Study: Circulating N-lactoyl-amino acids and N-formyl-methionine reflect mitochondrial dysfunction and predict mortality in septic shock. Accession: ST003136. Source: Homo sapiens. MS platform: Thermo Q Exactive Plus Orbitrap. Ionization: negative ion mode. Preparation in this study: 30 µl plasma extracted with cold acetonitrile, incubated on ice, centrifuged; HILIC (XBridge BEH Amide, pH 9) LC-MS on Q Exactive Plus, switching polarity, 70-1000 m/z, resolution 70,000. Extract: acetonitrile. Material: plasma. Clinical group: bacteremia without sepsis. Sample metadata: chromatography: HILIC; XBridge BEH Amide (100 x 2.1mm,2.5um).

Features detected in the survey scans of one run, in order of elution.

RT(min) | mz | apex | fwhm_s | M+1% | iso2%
5.15 | 317.130 | 3.1e5 | 5 | - | -
5.15 | 91.029 | 3.1e5 | 13 | - | -
5.15 | 128.005 | 2.6e5 | 14 | - | -
5.15 | 339.141 | 2.4e5 | 5 | - | -
5.15 | 321.080 | 2.2e5 | 16 | - | -
5.15 | 381.150 | 1.7e5 | 14 | - | -
5.15 | 163.061 | 1.5e5 | 6 | - | -
5.15 | 107.042 | 1.4e5 | 12 | - | -
5.15 | 199.007 | 1.2e5 | 22 | - | -
5.15 | 174.037 | 1.1e5 | 14 | - | -
5.15 | 277.087 | 1.0e5 | 18 | - | -
5.15 | 243.048 | 9.4e4 | 11 | - | -
5.15 | 114.934 | 8.4e4 | 5 | - | -
5.15 | 115.001 | 7.6e4 | 16 | - | -
5.15 | 230.086 | 7.3e4 | 9 | - | -
5.15 | 71.034 | 6.2e4 | 7 | - | -
5.17 | 76.040 | 6.7e5 | 10 | - | -
5.17 | 102.046 | 6.1e5 | 10 | - | -
5.17 | 156.027 | 6.0e5 | 14 | - | -
5.17 | 364.136 | 5.5e5 | 12 | - | -
5.17 | 553.189 | 5.4e5 | 19 | 18 | -
5.17 | 115.040 | 5.3e5 | 13 | - | -
5.17 | 97.030 | 5.2e5 | 14 | - | -
5.17 | 370.156 | 4.8e5 | 12 | - | -
5.17 | 261.059 | 4.3e5 | 14 | - | -
5.17 | 77.016 | 4.3e5 | 13 | - | -
5.17 | 231.082 | 4.0e5 | 13 | - | -
5.17 | 99.045 | 3.9e5 | 10 | - | -
5.17 | 112.017 | 3.8e5 | 10 | - | -
5.17 | 135.048 | 3.8e5 | 9 | - | -
5.17 | 120.057 | 3.8e5 | 13 | - | -
5.17 | 117.019 | 3.6e5 | 15 | - | -
5.17 | 117.033 | 3.5e5 | 10 | - | -
5.17 | 310.097 | 3.3e5 | 3 | - | -
5.17 | 316.116 | 3.1e5 | 3 | 26 | -
5.17 | 267.079 | 3.0e5 | 14 | - | -
5.17 | 227.079 | 2.9e5 | 12 | - | -
5.17 | 137.034 | 2.8e5 | 9 | - | -
5.17 | 378.140 | 2.8e5 | 16 | - | -
5.17 | 107.035 | 2.7e5 | 13 | - | -
5.17 | 104.062 | 2.6e5 | 10 | - | -
5.17 | 152.056 | 2.4e5 | 12 | - | -
5.17 | 169.070 | 2.3e5 | 12 | - | -
5.17 | 401.075 | 2.3e5 | 13 | - | -
5.17 | 369.110 | 2.3e5 | 18 | - | -
5.17 | 88.040 | 2.2e5 | 7 | - | -
5.17 | 345.161 | 2.2e5 | 5 | - | -
5.17 | 205.052 | 2.1e5 | 14 | - | -
5.17 | 153.059 | 1.9e5 | 13 | - | -
5.17 | 201.038 | 1.9e5 | 13 | - | -
5.17 | 567.317 | 1.7e5 | 7 | - | -
5.17 | 99.028 | 1.6e5 | 12 | - | -
5.17 | 565.301 | 1.5e5 | 5 | - | -
5.17 | 186.077 | 1.5e5 | 15 | - | -
5.17 | 151.059 | 1.3e5 | 10 | - | -
5.17 | 303.112 | 1.3e5 | 10 | - | -
5.17 | 76.028 | 1.2e5 | 12 | - | -
5.17 | 162.041 | 1.2e5 | 11 | - | -
5.17 | 210.071 | 1.2e5 | 7 | - | -
5.17 | 111.009 | 1.2e5 | 13 | - | -
5.17 | 447.143 | 1.2e5 | 9 | - | -
5.17 | 373.164 | 1.0e5 | 10 | - | -
5.17 | 204.051 | 1.0e5 | 13 | - | -
5.17 | 132.020 | 9.5e4 | 22 | - | -
5.17 | 116.026 | 9.1e4 | 14 | - | -
5.17 | 249.069 | 7.9e4 | 7 | - | -
5.17 | 548.172 | 5.2e4 | 12 | - | -
5.17 | 147.039 | 4.9e4 | 17 | - | -
5.19 | 127.001 | 4.3e5 | 14 | - | -
5.19 | 81.035 | 2.8e5 | 8 | - | -
5.19 | 86.052 | 2.0e5 | 12 | - | -
5.19 | 125.053 | 1.9e5 | 12 | - | -
5.19 | 84.009 | 1.8e5 | 13 | - | -
5.19 | 183.060 | 1.8e5 | 13 | - | -
5.19 | 431.161 | 1.8e5 | 5 | - | -
5.19 | 282.084 | 1.5e5 | 7 | - | -
5.19 | 171.027 | 1.5e5 | 13 | - | -
5.19 | 134.036 | 1.5e5 | 19 | - | -
5.19 | 158.034 | 1.3e5 | 6 | - | -
5.19 | 130.041 | 1.2e5 | 16 | - | -
5.19 | 387.121 | 1.2e5 | 6 | - | -
5.19 | 202.119 | 9.2e4 | 6 | - | -
5.19 | 135.082 | 8.2e4 | 9 | - | -
5.19 | 152.047 | 8.2e4 | 8 | - | -
5.19 | 155.023 | 7.1e4 | 11 | - | -
5.21 | 225.054 | 3.8e5 | 5 | - | -
5.21 | 282.119 | 3.1e5 | 5 | - | -
5.21 | 114.992 | 1.3e5 | 14 | - | -
5.21 | 99.020 | 1.2e5 | 95 | - | -
5.21 | 113.993 | 1.2e5 | 13 | - | -
5.21 | 92.975 | 8.6e4 | 65 | - | -
5.23 | 315.093 | 3.9e5 | 13 | 18 | -
5.23 | 288.139 | 3.3e5 | 5 | - | -
5.23 | 321.113 | 3.0e5 | 14 | - | -
5.23 | 311.098 | 1.3e5 | 12 | - | -
5.23 | 252.074 | 1.3e5 | 5 | - | -
5.23 | 132.067 | 1.1e5 | 11 | - | -
5.23 | 235.020 | 1.0e5 | 19 | - | -
5.23 | 128.010 | 9.2e4 | 11 | - | -
5.23 | 204.970 | 7.1e4 | 7 | - | -
5.25 | 559.209 | 4.0e5 | 19 | - | -
5.25 | 259.077 | 3.6e5 | 16 | - | -
5.25 | 253.057 | 3.5e5 | 19 | - | -
5.25 | 547.169 | 2.3e5 | 18 | - | -
5.25 | 371.126 | 1.9e5 | 16 | - | -
5.25 | 125.018 | 1.4e5 | 4 | - | -
5.25 | 552.192 | 1.3e5 | 15 | - | -
5.25 | 558.211 | 1.3e5 | 19 | - | -
5.25 | 565.229 | 1.2e5 | 16 | - | -
5.25 | 328.984 | 1.1e5 | 21 | - | -
5.25 | 133.014 | 1.0e5 | 22 | - | -
5.25 | 271.067 | 1.0e5 | 20 | - | -
5.25 | 86.025 | 9.4e4 | 35 | - | -
5.25 | 193.035 | 5.2e4 | 11 | - | -
5.27 | 464.208 | 1.8e5 | 5 | - | -
5.27 | 251.077 | 1.6e5 | 7 | - | -
5.27 | 286.025 | 1.5e5 | 5 | - | -
5.27 | 275.054 | 8.7e4 | 7 | - | -
5.27 | 226.039 | 6.8e4 | 6 | - | -
5.27 | 112.040 | 6.6e4 | 15 | - | -
5.27 | 215.137 | 6.3e4 | 6 | - | -
5.29 | 271.006 | 6.1e5 | 6 | - | -
5.29 | 96.021 | 6.0e5 | 6 | - | -
5.29 | 189.003 | 5.7e5 | 6 | - | -
5.29 | 145.014 | 3.9e5 | 7 | - | -
5.29 | 353.009 | 3.9e5 | 6 | - | -
5.29 | 200.986 | 2.8e5 | 5 | - | -
5.29 | 158.082 | 2.3e5 | 5 | - | -
5.29 | 160.089 | 1.6e5 | 6 | - | -
5.29 | 112.999 | 1.3e5 | 6 | - | -
5.29 | 245.043 | 1.2e5 | 5 | - | -
5.29 | 343.995 | 1.1e5 | 6 | - | -
5.29 | 114.934 | 1.1e5 | 5 | - | -
5.29 | 87.020 | 9.3e4 | 25 | - | -
5.29 | 143.108 | 7.7e4 | 13 | - | -
5.29 | 111.031 | 7.4e4 | 7 | - | -
5.29 | 149.051 | 4.5e4 | 5 | - | -
5.31 | 323.079 | 4.8e5 | 5 | - | -
5.31 | 183.029 | 4.5e5 | 6 | - | -
5.31 | 329.099 | 3.7e5 | 5 | - | -
5.31 | 278.981 | 2.8e5 | 5 | - | -
5.31 | 199.969 | 2.6e5 | 5 | - | -
5.31 | 117.929 | 2.4e5 | 5 | - | -
5.31 | 331.027 | 2.4e5 | 5 | - | -
5.31 | 224.980 | 2.4e5 | 5 | - | -
5.31 | 285.002 | 2.2e5 | 5 | - | -
5.31 | 322.083 | 1.7e5 | 6 | - | -
5.31 | 187.098 | 1.2e5 | 5 | - | -
5.31 | 264.035 | 1.1e5 | 6 | - | -
5.31 | 156.012 | 7.8e4 | 11 | - | -
5.31 | 90.010 | 7.1e4 | 29 | - | -
5.31 | 373.044 | 6.6e4 | 5 | - | -
5.31 | 122.025 | 5.9e4 | 7 | - | -
5.31 | 129.092 | 5.6e4 | 11 | - | -
5.31 | 123.008 | 5.6e4 | 7 | - | -
5.31 | 199.170 | 5.1e4 | 11 | - | -
5.31 | 227.202 | 4.1e4 | 8 | - | -
5.31 | 128.072 | 3.8e4 | 7 | - | -
5.33 | 103.004 | 6.8e5 | 18 | - | -
5.33 | 165.040 | 4.7e5 | 6 | - | -
5.33 | 144.030 | 2.9e5 | 6 | - | -
5.33 | 194.906 | 1.3e5 | 5 | - | -
5.33 | 100.004 | 7.8e4 | 17 | - | -
5.33 | 106.041 | 6.4e4 | 11 | - | -
5.33 | 264.998 | 6.4e4 | 6 | - | -
5.33 | 347.002 | 5.5e4 | 8 | - | -
5.33 | 94.005 | 3.6e4 | 5 | - | -
5.33 | 138.020 | 3.3e4 | 6 | - | -
5.35 | 283.030 | 2.3e5 | 4 | - | -
5.35 | 289.050 | 1.7e5 | 4 | - | -
5.37 | 157.062 | 5.8e5 | 5 | - | -
5.37 | 88.041 | 5.3e5 | 6 | - | -
5.37 | 137.996 | 1.9e5 | 6 | - | -
5.37 | 219.052 | 1.4e5 | 6 | - | -
5.37 | 123.902 | 6.4e4 | 10 | - | -
5.39 | 590.995 | 5.0e5 | 6 | 19 | 19
5.39 | 84.009 | 4.8e5 | 5 | - | -
5.39 | 94.981 | 4.7e5 | 6 | - | -
5.39 | 116.960 | 2.3e5 | 4 | - | -
5.39 | 84.029 | 9.2e4 | 7 | - | -
5.39 | 76.970 | 6.3e4 | 6 | - | -
5.39 | 145.051 | 3.5e4 | 7 | - | -
5.41 | 337.054 | 6.7e5 | 6 | - | -
5.41 | 343.074 | 5.6e5 | 6 | - | -
5.41 | 179.038 | 5.3e5 | 6 | - | -
5.41 | 277.033 | 1.6e5 | 5 | - | -
5.41 | 441.051 | 1.0e5 | 6 | - | -
5.41 | 244.113 | 1.0e5 | 4 | - | -
5.41 | 265.075 | 9.5e4 | 6 | - | -
5.41 | 215.015 | 8.3e4 | 4 | - | -
5.41 | 254.891 | 5.0e4 | 5 | - | -
5.43 | 190.011 | 3.2e5 | 9 | - | -
5.43 | 187.001 | 2.8e5 | 8 | - | -
5.43 | 200.033 | 2.0e5 | 6 | - | -
5.43 | 435.031 | 1.5e5 | 5 | - | -
5.43 | 159.973 | 1.5e5 | 20 | - | -
5.43 | 688.972 | 1.3e5 | 8 | - | -
5.43 | 283.053 | 1.2e5 | 6 | - | -
5.43 | 217.012 | 1.1e5 | 4 | - | -
5.43 | 726.927 | 5.2e4 | 5 | - | -
